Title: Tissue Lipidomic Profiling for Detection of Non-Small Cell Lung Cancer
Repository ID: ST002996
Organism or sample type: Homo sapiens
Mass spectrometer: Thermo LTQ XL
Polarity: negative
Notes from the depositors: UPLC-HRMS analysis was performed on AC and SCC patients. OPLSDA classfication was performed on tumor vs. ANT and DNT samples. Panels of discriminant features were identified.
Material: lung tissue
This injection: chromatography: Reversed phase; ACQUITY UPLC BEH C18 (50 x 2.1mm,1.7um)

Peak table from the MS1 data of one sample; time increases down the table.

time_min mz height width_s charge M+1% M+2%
3.05 311.168 1.5e5 11 - - -
3.05 154.061 1.5e5 13 - - -
3.05 236.105 1.4e5 19 - - -
3.05 204.956 1.4e5 25 - - -
3.05 835.552 1.4e5 22 - - -
3.05 449.363 1.4e5 11 - - -
3.05 451.379 1.3e5 11 - - -
3.05 195.050 1.3e5 18 - - -
3.05 242.943 1.2e5 13 - - -
3.05 575.468 1.2e5 12 - - -
3.05 134.874 1.1e5 13 - - -
3.05 447.347 1.1e5 8 - - -
3.05 441.337 1.0e5 12 - - -
3.05 595.386 9.8e4 9 1 59 -
3.05 311.201 9.1e4 18 - - -
3.05 237.026 8.3e4 22 - - -
3.05 341.305 7.5e4 8 - - -
3.05 252.073 7.2e4 13 - - -
3.05 715.454 7.0e4 9 - - -
3.05 629.419 6.9e4 8 - - -
3.05 236.096 6.1e4 12 - - -
3.05 591.462 6.0e4 7 - - -
3.05 761.496 5.9e4 14 - - -
3.05 165.018 5.9e4 14 - - -
3.05 822.528 5.5e4 11 - - -
3.05 378.918 5.3e4 13 - - -
3.05 846.512 5.2e4 8 - - -
3.05 495.220 5.1e4 13 - - -
3.05 259.118 4.3e4 20 - - -
3.05 273.134 4.2e4 12 - - -
3.05 170.009 4.2e4 39 - - -
3.05 337.205 4.2e4 12 - - -
3.05 355.285 3.9e4 5 - - -
3.05 179.020 3.9e4 20 - - -
3.05 228.159 3.9e4 14 - - -
3.05 163.050 2.9e4 15 - - -
3.05 140.867 2.7e4 7 - - -
3.07 383.316 3.7e5 8 1 21 -
3.07 383.189 3.6e5 15 1 32 -
3.07 459.326 2.4e5 26 1 39 -
3.07 461.144 2.2e5 18 1 24 -
3.07 242.175 2.1e5 13 - - -
3.07 459.143 2.0e5 15 1 49 -
3.07 650.439 1.9e5 17 - - -
3.07 573.451 1.9e5 9 1 31 -
3.07 458.144 1.9e5 15 - - -
3.07 325.184 1.5e5 13 - - -
3.07 455.145 1.5e5 15 - - -
3.07 339.199 1.2e5 12 - - -
3.07 309.174 1.2e5 13 - - -
3.07 786.495 1.1e5 12 - - -
3.07 475.378 1.0e5 11 1 32 -
3.07 298.069 9.8e4 16 - - -
3.07 309.279 9.8e4 6 - - -
3.07 321.219 9.5e4 11 - - -
3.07 176.961 8.7e4 90 - - -
3.07 521.420 8.7e4 8 - - -
3.07 299.259 7.6e4 8 - - -
3.07 173.044 7.1e4 18 - - -
3.07 517.388 6.9e4 8 - - -
3.07 818.495 6.7e4 12 - - -
3.07 196.010 6.7e4 11 - - -
3.07 473.306 6.0e4 19 - - -
3.07 355.321 5.6e4 8 - - -
3.07 116.919 5.3e4 24 - - -
3.07 208.025 5.2e4 73 - - -
3.07 653.300 5.0e4 13 - - -
3.07 325.217 4.8e4 20 - - -
3.07 181.051 4.5e4 9 - - -
3.07 579.384 4.4e4 7 - - -
3.07 183.065 4.2e4 22 - - -
3.07 495.367 4.1e4 14 - - -
3.07 139.997 4.0e4 20 - - -
3.07 215.091 4.0e4 19 - - -
3.07 199.096 3.7e4 53 - - -
3.07 230.031 3.6e4 69 - - -
3.07 150.029 3.5e4 13 - - -
3.07 244.944 3.4e4 15 - - -
3.07 297.152 3.4e4 11 - - -
3.07 288.072 3.3e4 12 - - -
3.07 795.501 3.1e4 6 - - -
3.09 495.301 2.2e5 13 1 35 33
3.09 135.970 9.6e4 28 - - -
3.09 752.487 6.7e4 15 - - -
3.09 215.032 6.3e4 15 - - -
3.09 425.363 5.5e4 9 - - -
3.09 462.370 5.3e4 8 - - -
3.09 138.868 4.6e4 15 - - -
3.09 167.020 3.3e4 18 - - -
3.09 254.926 2.8e4 9 - - -
3.11 116.927 1.0e5 25 - - -
3.11 221.154 8.1e4 18 - - -
3.11 219.045 7.2e4 12 - - -
3.11 785.497 7.2e4 15 - - -
3.11 353.200 7.1e4 13 - - -
3.11 151.025 6.5e4 14 - - -
3.11 840.539 6.0e4 18 - - -
3.11 187.006 5.8e4 13 - - -
3.11 468.135 4.4e4 21 - - -
3.11 256.059 4.3e4 11 - - -
